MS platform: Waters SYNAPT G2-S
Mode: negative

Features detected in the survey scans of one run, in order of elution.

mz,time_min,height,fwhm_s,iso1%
505.133,4.35,7.8e3,5,20
361.148,4.35,5.2e3,4,17
771.374,4.35,5.1e3,4,-
453.172,4.35,2.7e3,5,23
483.150,4.35,2.0e3,5,20
337.033,4.35,1.3e3,12,-
793.356,4.35,1.2e3,5,-
515.140,4.35,6.2e2,9,-
334.131,4.35,5.8e2,41,-
485.110,4.35,5.1e2,4,-
379.033,4.35,4.4e2,38,-
433.111,4.36,2.9e3,5,22
254.140,4.36,2.7e3,5,17
153.093,4.36,1.0e3,5,-
521.105,4.36,8.4e2,7,-
431.188,4.36,8.2e2,4,38
741.177,4.36,8.1e2,5,-
625.081,4.36,5.0e2,4,-
243.081,4.38,1.9e3,5,-
209.060,4.38,1.3e3,25,18
387.163,4.38,1.2e3,6,-
886.409,4.38,8.8e2,9,103
149.024,4.38,4.6e2,25,-
345.117,4.40,7.3e3,5,16
270.134,4.40,6.6e3,6,14
277.129,4.40,2.9e3,5,-
223.040,4.40,1.5e3,25,-
193.036,4.40,8.1e2,6,-
113.024,4.40,7.8e2,10,-
454.968,4.40,7.3e2,15,-
277.164,4.40,5.8e2,7,-
333.151,4.40,5.2e2,10,-
441.174,4.40,4.9e2,10,-
545.103,4.40,4.4e2,7,-
385.148,4.43,3.4e3,7,22
380.173,4.43,3.3e3,10,19
224.047,4.43,1.9e3,26,-
284.149,4.43,1.9e3,6,-
199.096,4.43,1.9e3,6,-
459.090,4.43,1.5e3,5,-
155.108,4.43,1.4e3,5,-
195.045,4.43,1.3e3,24,-
309.061,4.43,1.3e3,5,-
186.113,4.43,7.1e2,5,-
511.051,4.43,7.0e2,29,-
292.117,4.43,6.7e2,7,-
407.190,4.43,6.3e2,5,-
453.955,4.43,5.6e2,8,-
280.120,4.43,5.2e2,6,-
221.079,4.43,4.6e2,4,-
321.154,4.44,5.6e3,5,16
485.163,4.44,2.5e3,5,-
260.096,4.44,2.4e3,36,-
688.997,4.44,1.6e3,12,33
489.064,4.44,1.3e3,5,-
327.106,4.44,1.2e3,5,-
245.139,4.44,9.9e2,8,-
449.105,4.44,7.5e2,4,-
208.052,4.44,7.2e2,25,-
333.629,4.44,5.9e2,7,-
196.052,4.44,5.8e2,17,-
232.874,4.44,5.2e2,10,-
227.129,4.44,4.4e2,9,-
278.879,4.44,4.2e2,41,-
529.133,4.46,8.7e2,6,-
231.123,4.46,8.1e2,8,-
695.170,4.46,7.7e2,29,-
247.838,4.46,6.5e2,58,-
333.674,4.46,4.2e2,7,-
452.954,4.48,3.2e3,21,19
373.185,4.48,1.5e3,7,-
180.912,4.48,1.2e3,11,-
223.097,4.48,1.1e3,5,-
261.112,4.48,8.9e2,4,-
409.205,4.48,8.4e2,7,-
426.157,4.48,5.1e2,11,-
381.155,4.48,4.5e2,8,-
203.128,4.50,4.9e3,5,13
435.221,4.50,3.5e3,5,23
255.055,4.50,2.7e3,27,-
254.103,4.50,2.0e3,4,-
262.111,4.50,1.8e3,19,24
337.019,4.50,1.5e3,18,-
425.143,4.50,1.3e3,6,-
185.118,4.50,1.3e3,5,-
194.046,4.50,1.3e3,4,-
285.170,4.50,1.0e3,5,-
656.792,4.50,6.3e2,4,-
633.288,4.50,5.8e2,7,-
197.060,4.50,5.7e2,26,-
336.006,4.51,2.2e3,25,25
230.139,4.51,1.9e3,4,-
373.148,4.51,1.3e3,7,-
283.118,4.51,1.1e3,4,-
461.201,4.51,7.3e2,4,-
299.186,4.51,5.6e2,6,-
323.078,4.51,4.7e2,8,-
579.254,4.51,4.7e2,5,-
462.963,4.51,4.2e2,11,-
241.144,4.53,8.6e2,6,-
